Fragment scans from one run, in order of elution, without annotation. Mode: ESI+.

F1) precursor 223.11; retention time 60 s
209.012:100 120.081:32 207.032:26 73.048:22 166.086:20 91.058:17 191.002:6 177.102:6 192.980:4

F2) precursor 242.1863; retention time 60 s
242.186:100 225.160:84 84.081:19 86.097:14 141.102:12 113.108:11 85.040:10 197.165:10 112.076:6 152.143:5 129.103:5 69.071:3 113.035:3 169.097:3

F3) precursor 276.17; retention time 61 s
276.171:100 259.144:83 91.055:32 120.081:26 84.081:25 231.149:11 175.087:10 130.065:6 129.103:5 186.128:4 112.076:4 190.134:4 203.081:3 232.108:3 86.097:3 147.091:3 113.035:3 109.076:3

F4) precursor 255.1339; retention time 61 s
175.123:100 148.112:71 84.081:19 237.123:15 158.097:11 94.066:10 219.113:9 176.107:7 120.081:6 82.066:5 133.089:4 213.922:4 163.123:4 96.081:4

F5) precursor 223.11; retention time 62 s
209.012:100 120.081:30 73.048:23 166.086:19 207.032:18 91.058:16 177.102:8 190.999:7 169.035:4

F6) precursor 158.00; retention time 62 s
125.003:100 97.008:50 106.992:26 78.998:17 112.113:8 130.065:5 139.018:5 86.097:3

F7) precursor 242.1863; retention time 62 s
242.186:100 225.160:89 84.081:22 141.102:16 86.097:16 113.108:13 197.165:12 85.040:8 112.076:7 129.102:5 152.143:5 69.071:4 113.035:4 169.097:3

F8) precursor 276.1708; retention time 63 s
276.171:100 259.144:76 91.055:37 120.081:26 84.081:25 231.150:11 175.087:10 129.103:6 112.076:6 186.128:5 130.065:5 113.035:5 203.082:4 65.886:3 232.108:3 147.092:3 83.061:3 67.055:2

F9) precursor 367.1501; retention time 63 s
349.139:100 229.097:54 367.150:40 188.071:38 146.060:36 332.112:25 144.081:23 118.065:19 130.065:18 156.081:16 276.123:15 112.051:14 331.130:11 132.081:11 170.060:8 218.066:8 258.113:7 296.097:7

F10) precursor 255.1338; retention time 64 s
175.123:100 148.112:66 84.082:17 237.123:13 94.066:9 158.097:9 219.113:7 82.066:6 120.081:6 176.107:5 133.089:4 213.923:4 96.081:4

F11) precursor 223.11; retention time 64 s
209.012:100 73.048:25 120.081:22 207.032:17 91.058:16 166.086:14 177.103:6 191.002:4

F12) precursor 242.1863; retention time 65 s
242.186:100 225.160:88 84.081:23 86.097:16 141.102:15 113.108:14 197.165:13 85.040:10 112.076:8 129.102:6 152.143:5 69.071:5 169.097:4 113.035:4

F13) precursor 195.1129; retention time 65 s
195.113:100 70.066:51 98.061:25 136.047:2

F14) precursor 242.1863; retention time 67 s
242.186:100 225.160:93 84.081:26 86.097:19 113.108:16 141.102:15 197.165:13 112.076:9 85.040:9 129.102:8 152.143:5 113.035:4 69.071:4 70.066:4 169.097:3

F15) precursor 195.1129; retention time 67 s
195.113:100 70.066:46 98.061:23

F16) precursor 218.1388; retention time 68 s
172.133:100 112.112:25 158.118:20 56.050:10 218.138:10 70.066:4 69.071:3 86.097:3

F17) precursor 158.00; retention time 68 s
125.003:100 97.008:49 106.992:29 78.998:15 139.018:5 112.112:3

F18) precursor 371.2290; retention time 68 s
371.229:100 84.081:37 86.097:22 147.113:19 130.086:18 84.045:15 147.065:15 129.102:14 197.128:13 129.055:11 91.058:6 101.060:6 129.066:6 111.044:6 355.071:5 71.086:4 69.071:4 55.055:3

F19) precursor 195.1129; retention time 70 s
195.113:100 70.066:44 98.061:23 136.047:2 89.060:1

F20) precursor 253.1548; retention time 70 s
193.134:100 84.081:92 148.112:38 253.155:35 211.144:34 82.066:18 150.128:18 86.097:17 94.066:14 194.118:14 126.091:7 137.046:4 167.154:3 69.071:3

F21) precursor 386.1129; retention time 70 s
136.062:100 386.113:37 97.029:13 61.011:6 251.058:4

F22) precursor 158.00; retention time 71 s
125.003:100 97.008:48 106.992:27 78.998:15 139.018:5

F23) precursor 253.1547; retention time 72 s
193.134:100 84.081:90 253.155:40 148.112:36 211.144:33 82.066:20 150.128:16 86.097:15 94.066:14 194.118:12 126.092:6 207.150:4 69.071:4 167.154:4 235.144:3 70.066:3

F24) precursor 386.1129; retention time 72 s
136.062:100 386.113:36 97.029:12 61.012:5 251.058:5

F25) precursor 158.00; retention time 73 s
125.003:100 97.008:47 106.992:29 78.998:16 139.018:5

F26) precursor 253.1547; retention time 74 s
193.134:100 84.081:92 148.112:37 253.155:36 211.144:32 82.066:16 150.128:16 86.097:16 94.066:14 194.118:13 126.092:6 70.066:5 167.154:3

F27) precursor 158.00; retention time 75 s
125.003:100 97.008:49 106.992:29 78.998:16 139.018:5

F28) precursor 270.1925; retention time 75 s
270.193:100 211.144:37 98.061:17 183.149:15 253.166:9 86.097:7 70.066:6 138.128:6 166.122:5 85.040:3 242.197:2 60.056:2 71.050:2 84.081:2 141.102:2

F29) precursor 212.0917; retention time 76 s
170.081:100 212.092:52 124.076:23 152.071:21 96.081:14 106.066:10 194.053:8 134.060:6 70.066:5 86.097:5 166.086:4 110.072:4

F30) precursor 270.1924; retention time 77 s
270.192:100 211.144:39 98.061:17 183.149:16 253.166:9 86.097:5 166.123:5 138.128:4 70.066:4 141.102:3 60.056:2 113.108:2 71.050:2 110.061:2 210.159:2 85.040:1 182.165:1

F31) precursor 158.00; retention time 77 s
125.003:100 97.008:48 106.992:29 78.998:14 139.018:5

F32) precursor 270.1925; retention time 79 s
270.193:100 211.144:37 98.061:16 183.149:16 253.166:9 86.097:5 138.128:4 70.066:4 166.123:4 141.102:3 110.061:2 113.108:2 60.056:2 85.040:2 71.050:1 112.087:1

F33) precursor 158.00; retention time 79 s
125.003:100 97.008:48 106.992:28 78.998:15 139.018:6

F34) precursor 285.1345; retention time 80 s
285.135:100 110.072:48 120.081:15 212.118:12 257.140:9 166.061:7 83.061:7 82.053:6 268.108:5 70.066:4 93.045:4 268.978:3 72.081:3 81.045:2 253.119:2 95.061:2

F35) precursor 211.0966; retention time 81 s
193.086:100 211.096:83 165.091:51 151.075:30 175.075:30 193.050:19 163.076:14 123.081:13 149.060:12 109.065:12 91.055:9 95.086:9 70.066:9 119.086:8 147.080:7 133.065:7 141.102:6 86.097:5

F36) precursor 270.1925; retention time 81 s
270.192:100 211.144:37 98.061:16 183.149:16 253.166:8 70.066:6 86.097:6 138.128:4 166.123:4 242.198:3 110.061:3 141.102:3 113.108:3 112.087:2 85.040:2 157.109:2 60.056:2 71.050:1

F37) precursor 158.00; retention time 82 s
125.003:100 97.008:50 106.992:28 78.998:16 139.018:5

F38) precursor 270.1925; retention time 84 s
270.193:100 211.144:36 98.061:16 183.149:15 70.066:13 253.166:8 242.197:7 86.097:6 138.128:5 157.108:4 141.102:3 166.123:3 112.087:3 113.108:2 110.060:2 60.056:2 85.040:2 224.092:2

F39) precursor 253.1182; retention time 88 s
194.081:100 165.102:82 148.076:53 82.066:47 211.108:44 120.081:43 193.097:35 124.076:22 130.050:17 130.098:17 70.066:16 84.081:15 84.045:10 235.108:6 193.134:6 166.087:6 85.029:6 253.120:4

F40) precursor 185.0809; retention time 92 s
125.060:100 185.081:86 167.070:84 125.024:78 139.075:77 69.034:54 83.013:45 111.081:45 111.044:36 141.055:34 97.065:27 93.070:9 117.980:8 116.972:8 79.055:7 149.060:7 83.050:5 67.019:5

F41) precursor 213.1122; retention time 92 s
109.065:100 151.075:85 123.081:30 195.102:21 133.065:16 169.086:12 105.070:8 81.071:7 127.076:6 95.086:6 149.096:6 213.110:6 70.066:5 79.055:5 91.055:4 177.091:3

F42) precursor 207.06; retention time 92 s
207.063:100 189.054:2 70.066:1 84.081:1 86.097:1

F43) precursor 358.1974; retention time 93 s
116.071:100 86.097:94 243.134:63 70.066:35 215.139:32 358.198:21 84.045:15 134.045:10 227.102:10 69.071:8 197.128:6 102.055:6 245.113:4 84.082:3

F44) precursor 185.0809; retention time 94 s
125.060:100 185.081:88 167.070:79 125.024:75 139.075:71 69.034:53 83.013:46 111.081:41 111.044:36 141.055:31 97.065:28 93.070:9 83.050:6 79.055:5 67.019:5 149.060:5 95.050:4 121.065:4

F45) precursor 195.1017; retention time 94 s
151.075:100 109.065:52 123.081:46 177.055:29 95.086:22 72.082:19 133.065:13 195.102:10 105.070:9 136.112:9 81.071:9 149.096:9 135.081:7 153.139:7 79.055:6 91.055:6 67.055:6 93.070:6

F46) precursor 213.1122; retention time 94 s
109.065:100 151.075:93 123.081:31 195.102:21 133.065:18 169.086:12 105.070:9 70.066:8 127.076:8 95.086:7 81.070:6 213.109:6 149.096:4 79.055:4 91.055:4 67.055:3

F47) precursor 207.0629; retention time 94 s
207.063:100 189.054:1 154.144:1 84.081:1 70.066:1

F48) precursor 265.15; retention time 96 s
120.081:100 191.070:16 162.068:6 103.055:5 177.055:5 237.076:4 72.081:4 219.149:3 149.060:3

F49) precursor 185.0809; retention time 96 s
125.060:100 185.081:87 167.070:80 125.024:75 139.075:68 69.034:52 83.013:43 111.081:42 111.044:34 141.055:34 97.065:25 116.972:11 117.980:11 93.070:9 79.055:8 149.060:5 83.050:5 67.019:5

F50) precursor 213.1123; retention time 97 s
109.065:100 151.075:91 123.081:32 70.066:29 195.102:20 133.065:17 169.086:13 105.070:8 88.076:8 116.071:7 127.075:7 95.086:7 111.081:7 81.070:6 79.055:5 149.096:5 91.055:5 177.091:4

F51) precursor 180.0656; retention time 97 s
94.066:100 180.066:60 121.065:57 120.081:40 136.076:15 138.055:9 162.055:9 95.050:5 138.091:5 93.070:5 103.055:4 84.081:3 120.045:3 174.985:3

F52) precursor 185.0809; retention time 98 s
125.060:100 185.081:89 167.070:81 139.075:76 125.024:76 69.034:47 111.081:44 83.013:44 111.044:35 141.055:34 97.065:26 117.980:18 116.972:17 93.070:11 79.055:8 114.957:7 86.097:7 161.970:6

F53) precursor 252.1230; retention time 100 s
206.118:100 146.096:54 192.102:30 252.123:20 119.073:13 105.070:9 129.070:6 118.065:6 120.081:5 135.080:4 103.055:4

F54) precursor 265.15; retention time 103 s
72.081:100 120.081:16 166.086:16 55.055:6

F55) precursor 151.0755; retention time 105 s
151.075:100 121.065:65 91.055:11 139.075:9 95.050:8 103.055:5 93.070:5 128.019:3 149.071:3 109.065:2 105.045:2

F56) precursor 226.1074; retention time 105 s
184.097:100 226.107:74 166.086:32 120.081:27 138.091:22 94.066:19 140.071:15 182.081:10 148.076:8 122.097:6 122.060:5 190.086:5 136.076:4 81.058:3

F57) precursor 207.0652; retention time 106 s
189.055:100 161.060:33 207.065:18 165.055:6 164.047:5 147.044:5 119.049:4 105.070:4 148.112:3

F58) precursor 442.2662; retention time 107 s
70.066:100 442.266:89 211.144:37 183.149:36 72.081:21 86.097:13 232.129:6 310.212:6 247.977:4 157.097:3 213.160:3 185.164:3

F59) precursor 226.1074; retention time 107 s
184.097:100 226.107:79 166.086:32 120.081:28 138.091:21 94.066:20 140.071:16 182.082:8 148.076:7 190.086:6 122.097:5 122.060:5 136.076:4

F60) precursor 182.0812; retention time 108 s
140.071:100 182.081:44 94.066:40 108.081:16 154.086:8 136.076:8

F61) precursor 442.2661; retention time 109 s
70.066:100 442.267:93 211.144:39 183.149:37 72.082:22 86.097:14 84.081:8 232.130:6

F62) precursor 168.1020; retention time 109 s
126.092:100 168.102:58 108.081:39 87.045:22 94.066:8 144.998:7 67.055:4 82.066:4 122.060:4 140.107:4 116.966:4 140.071:4 130.982:3

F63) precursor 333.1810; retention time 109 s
144.081:100 111.081:73 298.144:70 217.097:40 315.171:26 333.182:23 174.103:20 109.065:18 130.065:12 154.066:8 86.097:8 200.071:8 291.145:8 84.081:8 72.081:8 205.097:8 216.113:7 188.070:7

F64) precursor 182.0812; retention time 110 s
140.071:100 94.066:37 182.081:32 136.076:5

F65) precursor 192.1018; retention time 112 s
146.096:100 192.102:48 119.073:22 105.070:14 118.065:10 146.060:8 129.070:7 91.055:5 117.058:3 131.073:3

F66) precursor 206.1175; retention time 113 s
146.096:100 120.081:50 206.118:44 105.070:14 121.065:12 59.050:11 129.070:10 118.065:9 91.055:6 103.055:4 117.058:4

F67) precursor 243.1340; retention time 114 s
86.097:100 84.045:89 197.128:77 132.102:69 243.135:20 129.066:8 141.066:7 225.123:4

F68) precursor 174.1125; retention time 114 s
86.097:100 132.102:29 128.107:26

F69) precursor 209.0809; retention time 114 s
209.081:100 163.075:62 191.070:56 149.060:23 135.081:18 173.060:14 145.065:13 148.052:10 117.070:7 107.086:5 203.938:5 91.055:4 115.055:4 121.065:4 111.045:3 120.081:3 79.055:2

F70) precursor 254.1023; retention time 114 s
194.081:100 212.092:72 166.086:32 148.076:27 120.081:25 254.102:19 82.066:7 208.097:7 85.029:7 236.092:3

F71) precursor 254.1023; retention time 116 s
194.081:100 212.092:82 166.086:32 148.076:27 254.102:25 120.081:24 208.096:10 226.107:9 85.029:9 82.066:8 236.092:4

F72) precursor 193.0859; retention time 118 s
165.055:100 193.086:67 119.049:13 175.075:12 151.075:11 91.055:9 163.075:9 137.060:9 149.060:7 147.044:6 165.091:6 147.081:5 109.065:5 123.081:4 133.065:3 105.070:3 150.031:3

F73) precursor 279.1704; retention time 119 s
120.081:100 279.170:13 149.023:11 86.097:8 103.055:5 132.102:4 233.165:4

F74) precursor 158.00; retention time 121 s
125.003:100 97.008:49 106.992:27 78.998:16 139.018:5

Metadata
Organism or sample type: Nigrospora oryzae
Instrument: Q Exactive Plus
Preparation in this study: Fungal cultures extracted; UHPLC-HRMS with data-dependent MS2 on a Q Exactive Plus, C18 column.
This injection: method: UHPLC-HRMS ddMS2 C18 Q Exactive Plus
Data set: environmental fungi dataset 01
Tags: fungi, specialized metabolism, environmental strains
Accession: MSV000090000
